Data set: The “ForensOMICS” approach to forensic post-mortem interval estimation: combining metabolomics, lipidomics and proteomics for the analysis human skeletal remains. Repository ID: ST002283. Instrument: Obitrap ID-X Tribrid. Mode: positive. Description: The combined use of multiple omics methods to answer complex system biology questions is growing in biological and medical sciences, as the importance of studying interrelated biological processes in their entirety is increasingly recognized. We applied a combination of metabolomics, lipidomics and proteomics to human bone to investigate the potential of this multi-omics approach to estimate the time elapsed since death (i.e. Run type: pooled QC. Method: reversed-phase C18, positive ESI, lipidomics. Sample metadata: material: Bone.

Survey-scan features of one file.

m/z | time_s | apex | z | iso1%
510.033 | 796 | 9.3e5 | - | -
695.482 | 796 | 5.4e5 | 3 | 83
538.011 | 796 | 8.8e5 | - | -
611.053 | 796 | 7.1e5 | - | -
580.930 | 796 | 6.2e5 | - | -
642.445 | 797 | 5.0e5 | - | -
519.711 | 799 | 1.5e6 | - | -
504.368 | 799 | 1.0e6 | - | -
989.676 | 799 | 9.9e5 | - | -
680.806 | 799 | 8.8e5 | - | -
641.778 | 799 | 7.1e5 | - | -
661.959 | 799 | 5.5e5 | - | -
925.761 | 800 | 1.3e6 | 1 | 64
695.147 | 802 | 5.9e5 | - | -
897.214 | 802 | 6.0e5 | - | -
912.544 | 802 | 5.5e5 | - | -
977.774 | 803 | 6.9e5 | 1 | 64
946.877 | 803 | 1.6e6 | 1 | 62
956.862 | 803 | 1.5e6 | 1 | 83
605.551 | 803 | 6.9e5 | 1 | 40
921.866 | 804 | 6.1e5 | - | -
874.784 | 805 | 1.6e6 | - | -
909.621 | 806 | 1.2e6 | - | -
857.755 | 806 | 7.3e5 | - | -
651.790 | 807 | 7.6e5 | - | -
888.612 | 808 | 9.1e5 | - | -
834.790 | 811 | 1.2e6 | 1 | 46
865.760 | 811 | 6.5e5 | 1 | 44
668.634 | 811 | 5.1e5 | - | -
369.352 | 812 | 1.1e6 | - | -
866.816 | 812 | 8.5e5 | 1 | 59
696.665 | 812 | 6.4e5 | - | -
666.422 | 812 | 5.6e5 | - | -
912.837 | 812 | 5.0e5 | - | -
860.805 | 812 | 2.2e6 | 1 | 64
710.448 | 812 | 5.1e5 | - | -
902.815 | 813 | 1.7e6 | - | -
848.768 | 813 | 8.8e5 | - | -
820.012 | 813 | 8.3e5 | - | -
625.728 | 813 | 7.8e5 | 3 | 74
